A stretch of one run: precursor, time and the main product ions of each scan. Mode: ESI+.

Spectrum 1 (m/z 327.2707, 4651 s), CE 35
(111.047,3)
(214.131,5)
(228.129,3)
(249.299,4)
(250.217,8)
(268.189,4)
(282.325,3)
(292.256,3)
(299.350,6)
(300.325,4)
(309.240,20)
(310.380,100)

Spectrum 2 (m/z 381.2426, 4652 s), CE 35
(363.361,100)

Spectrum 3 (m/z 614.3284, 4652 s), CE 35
(281.285,6)
(287.236,10)
(292.145,6)
(307.336,26)
(328.117,11)
(335.379,13)
(345.316,14)
(362.667,7)
(365.145,13)
(398.373,5)
(415.242,7)
(434.117,6)
(439.404,5)
(441.492,5)
(465.054,9)
(508.931,8)
(518.378,14)
(529.191,14)
(555.102,6)
(567.444,7)
(572.835,18)
(578.922,13)
(581.585,6)
(591.281,12)
(595.719,100)
(596.439,85)
(597.483,29)
(604.828,5)

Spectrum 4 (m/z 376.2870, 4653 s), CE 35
(126.956,4)
(151.092,11)
(164.939,7)
(169.137,5)
(179.045,7)
(189.004,7)
(205.892,5)
(207.046,10)
(229.210,5)
(272.060,12)
(276.211,4)
(298.172,6)
(302.305,13)
(318.171,6)
(319.925,4)
(323.168,14)
(326.656,4)
(330.042,12)
(331.230,20)
(332.050,7)
(334.927,48)
(340.364,12)
(341.354,46)
(348.234,4)
(352.930,9)
(353.665,8)
(358.072,100)
(359.323,74)

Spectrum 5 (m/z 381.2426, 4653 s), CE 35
(325.393,3)
(337.296,3)
(342.082,7)
(365.235,100)

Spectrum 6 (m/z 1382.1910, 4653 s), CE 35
(1053.533,40)
(1204.951,13)
(1227.167,65)
(1335.993,74)
(1337.127,22)
(1339.863,51)
(1356.411,100)

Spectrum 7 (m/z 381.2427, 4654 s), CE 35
(323.317,4)
(363.327,100)

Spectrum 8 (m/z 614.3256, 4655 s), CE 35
(198.984,8)
(287.118,6)
(293.364,8)
(308.828,9)
(325.391,7)
(345.087,7)
(346.389,7)
(371.362,6)
(389.297,6)
(436.235,6)
(477.520,10)
(525.434,10)
(539.265,15)
(553.703,9)
(555.616,15)
(567.517,15)
(572.733,17)
(573.564,11)
(577.758,13)
(578.794,11)
(581.504,9)
(585.502,7)
(586.163,10)
(592.916,10)
(595.589,39)
(596.326,100)
(597.291,29)
(605.685,9)

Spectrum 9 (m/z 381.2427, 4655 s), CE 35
(252.989,3)
(255.296,4)
(337.240,4)
(341.654,6)
(347.302,5)
(364.429,12)
(365.400,100)

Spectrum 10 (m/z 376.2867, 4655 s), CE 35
(115.064,5)
(133.849,7)
(141.155,7)
(169.088,6)
(176.114,7)
(193.100,6)
(196.078,12)
(209.111,14)
(243.038,7)
(276.210,10)
(288.073,7)
(289.163,7)
(302.251,12)
(305.796,8)
(313.258,13)
(314.776,11)
(318.939,8)
(330.213,12)
(333.364,18)
(334.080,9)
(334.939,9)
(344.833,11)
(352.853,8)
(356.186,8)
(358.366,100)
(359.363,73)
(367.292,13)
(368.008,10)

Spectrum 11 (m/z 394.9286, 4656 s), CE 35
(241.183,4)
(281.159,5)
(283.055,6)
(293.220,3)
(301.216,5)
(302.689,3)
(319.340,4)
(348.319,6)
(349.374,3)
(353.220,5)
(376.373,16)
(377.321,100)

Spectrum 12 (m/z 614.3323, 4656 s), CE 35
(177.004,13)
(260.277,10)
(265.120,7)
(283.164,11)
(293.325,7)
(307.218,15)
(368.913,6)
(371.268,8)
(398.280,7)
(399.427,8)
(409.318,8)
(430.322,10)
(455.456,10)
(457.766,6)
(468.500,7)
(479.166,6)
(498.654,7)
(513.363,17)
(523.371,9)
(545.207,7)
(555.158,9)
(568.217,25)
(578.097,8)
(582.283,20)
(593.584,7)
(595.604,58)
(596.337,100)
(597.417,32)

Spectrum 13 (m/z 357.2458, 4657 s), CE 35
(245.277,7)
(263.323,5)
(314.391,4)
(316.188,3)
(339.331,100)

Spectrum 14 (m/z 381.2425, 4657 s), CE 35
(341.914,7)
(364.251,12)
(365.296,100)

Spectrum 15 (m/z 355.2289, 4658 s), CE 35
(225.240,4)
(267.054,5)
(313.183,7)
(313.952,21)
(331.194,5)
(337.391,100)

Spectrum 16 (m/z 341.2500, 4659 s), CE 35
(121.073,3)
(135.052,4)
(323.249,100)

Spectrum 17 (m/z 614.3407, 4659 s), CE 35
(275.038,8)
(308.707,11)
(327.224,7)
(336.110,15)
(337.039,8)
(344.814,8)
(444.123,8)
(464.308,8)
(498.765,12)
(521.206,11)
(528.909,7)
(533.462,14)
(539.392,12)
(549.231,7)
(551.150,7)
(553.614,20)
(567.576,21)
(568.190,14)
(569.033,14)
(571.524,7)
(576.208,8)
(577.329,11)
(578.441,13)
(591.522,13)
(595.392,30)
(596.219,100)
(597.427,42)
(604.805,27)

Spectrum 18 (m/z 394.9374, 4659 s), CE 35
(255.215,5)
(292.957,5)
(335.132,3)
(341.409,4)
(348.418,11)
(349.404,9)
(358.834,4)
(377.409,100)

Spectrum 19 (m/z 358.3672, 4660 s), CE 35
(106.027,4)
(340.339,100)
(341.359,7)

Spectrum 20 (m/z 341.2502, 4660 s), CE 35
(121.026,3)
(135.095,4)
(247.293,5)
(323.255,100)

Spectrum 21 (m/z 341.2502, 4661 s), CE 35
(307.281,4)
(325.314,100)

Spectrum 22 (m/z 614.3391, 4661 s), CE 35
(222.092,7)
(245.257,19)
(345.269,18)
(361.131,14)
(407.425,10)
(412.443,8)
(441.368,8)
(445.435,7)
(451.831,15)
(457.365,11)
(501.016,16)
(509.561,6)
(531.504,10)
(542.386,7)
(553.467,38)
(555.580,11)
(567.632,27)
(570.541,10)
(571.454,21)
(572.882,13)
(581.773,18)
(583.001,24)
(595.748,100)
(596.717,75)
(597.458,29)
(604.514,12)
(605.390,13)
(609.204,7)

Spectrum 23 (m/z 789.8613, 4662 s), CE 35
(221.086,11)
(265.285,20)
(272.897,9)
(309.312,6)
(371.290,11)
(417.059,7)
(467.086,6)
(535.569,11)
(564.928,10)
(567.734,10)
(577.296,16)
(655.917,26)
(665.944,18)
(685.430,6)
(689.724,14)
(708.657,5)
(711.664,13)
(730.346,8)
(731.592,5)
(743.499,12)
(744.868,7)
(752.309,10)
(753.316,16)
(761.768,8)
(768.991,39)
(771.523,100)
(772.309,67)
(774.410,6)

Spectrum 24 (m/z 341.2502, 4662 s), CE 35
(134.988,4)
(323.232,100)

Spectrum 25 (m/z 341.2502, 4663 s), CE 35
(314.378,6)
(325.306,100)

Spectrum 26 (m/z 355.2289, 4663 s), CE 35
(225.208,3)
(267.097,7)
(313.735,27)
(326.400,53)
(327.374,14)
(331.240,5)
(332.023,5)
(337.307,100)

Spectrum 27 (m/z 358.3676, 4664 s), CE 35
(312.377,3)
(340.337,100)
(341.323,8)

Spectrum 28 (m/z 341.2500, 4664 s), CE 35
(307.200,4)
(325.314,100)

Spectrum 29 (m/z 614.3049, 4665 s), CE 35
(237.255,15)
(271.137,16)
(281.191,14)
(285.718,13)
(311.384,19)
(343.421,32)
(383.361,19)
(398.691,22)
(409.354,21)
(410.245,13)
(415.226,22)
(425.344,15)
(444.669,24)
(525.583,17)
(535.521,15)
(551.242,22)
(554.422,22)
(567.395,49)
(572.584,30)
(575.063,17)
(579.486,34)
(587.732,29)
(590.643,13)
(591.367,19)
(594.800,17)
(595.415,100)
(596.376,96)
(597.314,87)

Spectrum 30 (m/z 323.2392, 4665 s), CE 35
(109.035,12)
(121.073,18)
(122.923,10)
(125.038,9)
(129.131,9)
(131.039,8)
(135.151,12)
(143.123,10)
(146.973,7)
(149.141,14)
(157.098,13)
(163.193,16)
(169.090,14)
(171.105,7)
(183.148,22)
(185.022,12)
(195.084,10)
(197.168,11)
(205.168,12)
(223.259,8)
(245.288,37)
(263.253,9)
(265.289,17)
(267.227,14)
(277.260,11)
(281.157,15)
(287.355,19)
(305.259,100)

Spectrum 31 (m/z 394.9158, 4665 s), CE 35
(335.398,3)
(337.263,4)
(341.408,4)
(348.267,8)
(349.374,4)
(351.265,3)
(353.366,4)
(376.243,12)
(377.291,100)
(385.699,4)

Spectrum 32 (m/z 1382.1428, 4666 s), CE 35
(1013.568,56)
(1146.958,15)
(1165.384,100)

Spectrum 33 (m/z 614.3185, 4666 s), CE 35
(221.884,6)
(227.280,6)
(351.755,11)
(370.866,13)
(380.388,7)
(397.205,7)
(441.150,8)
(497.706,7)
(509.304,11)
(525.519,8)
(534.016,6)
(550.426,9)
(552.655,9)
(565.716,7)
(567.808,24)
(568.909,17)
(570.224,11)
(571.888,7)
(572.547,17)
(581.924,20)
(582.785,7)
(583.564,7)
(586.303,19)
(587.582,13)
(595.458,63)
(596.264,100)
(597.326,49)
(605.011,19)

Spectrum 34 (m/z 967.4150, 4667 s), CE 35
(309.289,21)
(466.087,10)
(541.762,12)
(555.514,13)
(601.928,8)
(681.111,14)
(696.423,30)
(698.630,21)
(710.824,34)
(711.588,10)
(724.487,11)
(757.200,56)
(770.582,11)
(796.042,22)
(867.199,37)
(878.670,23)
(881.789,8)
(890.751,11)
(909.023,28)
(921.202,19)
(931.085,11)
(939.537,10)
(948.116,30)
(949.037,65)
(949.802,100)
(950.635,21)
(958.630,12)
(962.149,26)

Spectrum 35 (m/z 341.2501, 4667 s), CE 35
(108.998,4)
(121.059,5)
(135.007,7)
(146.976,4)
(149.197,3)
(161.114,4)
(217.106,3)
(305.333,4)
(323.285,100)
(324.315,88)

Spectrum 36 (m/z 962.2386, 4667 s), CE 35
(377.396,36)
(525.328,19)
(567.842,15)
(654.605,30)
(685.376,19)
(697.572,22)
(790.897,17)
(809.880,27)
(824.467,9)
(901.969,13)
(918.870,79)
(924.425,21)
(925.977,44)
(930.063,18)
(939.305,40)
(943.400,100)
(944.714,96)
(945.486,37)

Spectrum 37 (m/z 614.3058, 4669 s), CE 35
(249.134,12)
(295.076,16)
(326.306,14)
(377.467,13)
(396.481,10)
(398.350,20)
(415.015,13)
(415.801,13)
(424.426,17)
(459.318,12)
(523.467,14)
(525.202,22)
(533.780,20)
(549.193,15)
(555.685,19)
(567.598,18)
(568.430,15)
(573.303,8)
(574.117,10)
(577.239,13)
(578.524,9)
(579.350,21)
(591.147,26)
(595.529,100)
(596.626,59)
(597.352,15)
(603.893,12)
(604.818,14)

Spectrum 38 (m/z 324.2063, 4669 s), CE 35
(268.175,100)

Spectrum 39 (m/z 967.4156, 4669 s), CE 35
(283.133,12)
(307.276,70)
(314.734,52)
(338.151,37)
(445.239,42)
(527.337,32)
(530.632,39)
(597.435,25)
(611.147,21)
(713.635,18)
(715.717,14)
(734.092,41)
(737.796,25)
(738.619,60)
(762.073,41)
(763.133,95)
(787.052,14)
(801.102,70)
(894.015,71)
(913.274,37)
(916.160,31)
(921.675,32)
(931.369,100)
(939.663,41)
(947.779,89)
(948.390,26)
(949.260,34)
(949.870,23)

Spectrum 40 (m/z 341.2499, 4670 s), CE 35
(108.952,3)
(120.977,5)
(135.099,5)
(161.094,4)
(175.112,4)
(231.216,3)
(247.295,5)
(248.240,3)
(323.264,100)
(324.291,94)

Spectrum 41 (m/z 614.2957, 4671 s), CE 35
(297.039,23)
(311.160,7)
(315.225,9)
(327.347,16)
(345.425,8)
(357.256,11)
(395.432,11)
(400.328,8)
(438.483,7)
(442.950,9)
(447.458,8)
(460.359,7)
(483.154,11)
(485.408,16)
(509.448,21)
(512.335,9)
(518.294,9)
(532.102,7)
(535.310,8)
(550.110,18)
(567.837,9)
(568.616,12)
(579.327,8)
(582.705,20)
(590.640,11)
(595.631,100)
(596.604,22)
(597.463,47)

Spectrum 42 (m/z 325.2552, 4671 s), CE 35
(95.047,6)
(109.066,6)
(135.053,4)
(137.053,3)
(143.089,4)
(151.198,5)
(169.126,6)
(171.119,5)
(182.994,5)
(185.163,4)
(197.193,3)
(211.108,4)
(213.136,5)
(225.219,4)
(247.285,20)
(267.325,4)
(268.284,31)
(269.183,100)
(279.261,4)
(289.300,5)
(297.184,3)
(307.331,60)

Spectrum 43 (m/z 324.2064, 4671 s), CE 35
(212.050,4)
(268.199,100)

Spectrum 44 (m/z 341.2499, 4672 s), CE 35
(121.071,4)
(135.057,4)
(147.082,3)
(149.094,3)
(231.165,3)
(247.197,7)
(314.379,16)
(323.329,100)
(324.320,85)

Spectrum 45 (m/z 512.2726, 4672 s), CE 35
(177.085,6)
(179.218,7)
(247.222,12)
(252.813,6)
(277.046,5)
(283.182,5)
(287.337,18)
(329.128,5)
(397.953,6)
(405.425,9)
(421.341,8)
(426.937,11)
(445.353,8)
(448.388,5)
(449.138,12)
(453.216,6)
(455.350,6)
(476.342,12)
(481.468,10)
(489.500,9)
(490.257,5)
(492.498,6)
(493.658,71)
(494.483,100)
(495.350,50)
(498.661,13)
(502.740,12)
(504.248,8)

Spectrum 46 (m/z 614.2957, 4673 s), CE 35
(279.120,11)
(280.887,9)
(283.120,11)
(283.988,18)
(341.161,10)
(349.394,9)
(369.236,13)
(388.140,12)
(406.737,11)
(413.434,11)
(425.281,13)
(459.263,9)
(482.387,9)
(493.873,28)
(526.581,25)
(533.298,13)
(534.892,20)
(537.993,13)
(554.668,14)
(568.047,9)
(569.044,14)
(570.609,12)
(578.916,20)
(586.349,9)
(590.995,38)
(595.357,44)
(596.355,100)
(597.398,50)

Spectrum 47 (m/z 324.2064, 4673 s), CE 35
(212.216,4)
(268.183,100)

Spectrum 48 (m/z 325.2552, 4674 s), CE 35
(94.958,6)
(108.985,4)
(121.124,3)
(123.068,5)
(131.018,3)
(137.083,3)
(151.099,4)
(169.052,4)
(171.092,7)
(183.021,3)
(185.095,5)
(197.137,6)
(211.062,4)
(212.208,3)
(213.175,4)
(225.208,3)
(268.175,30)
(269.189,100)
(279.333,3)
(289.301,4)
(307.231,54)

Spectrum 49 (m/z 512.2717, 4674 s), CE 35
(226.170,11)
(241.042,9)
(292.351,11)
(293.202,18)
(314.967,22)
(331.171,9)
(390.317,18)
(423.749,29)
(424.374,10)
(431.318,18)
(444.652,9)
(449.330,19)
(453.808,18)
(460.903,20)
(463.357,10)
(464.555,11)
(466.431,20)
(468.106,11)
(470.149,17)
(470.989,11)
(481.565,10)
(490.501,10)
(493.333,51)
(494.342,100)
(495.268,12)
(495.990,9)
(502.005,21)
(506.867,13)

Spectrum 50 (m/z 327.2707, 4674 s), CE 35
(129.007,4)
(213.158,3)
(214.226,4)
(250.314,5)
(282.319,4)
(299.276,3)
(300.347,3)
(309.259,21)
(310.292,100)

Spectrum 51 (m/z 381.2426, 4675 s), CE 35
(174.872,4)
(249.145,3)
(253.175,3)
(266.939,3)
(293.133,6)
(323.261,5)
(335.251,16)
(336.717,3)
(339.980,8)
(343.034,6)
(343.701,3)
(362.842,100)
(372.879,8)

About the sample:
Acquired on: LTQ-FT (Thermo Fisher Scientific)
Sample: blank injection
Dataset: LC-MS analysis of parsley
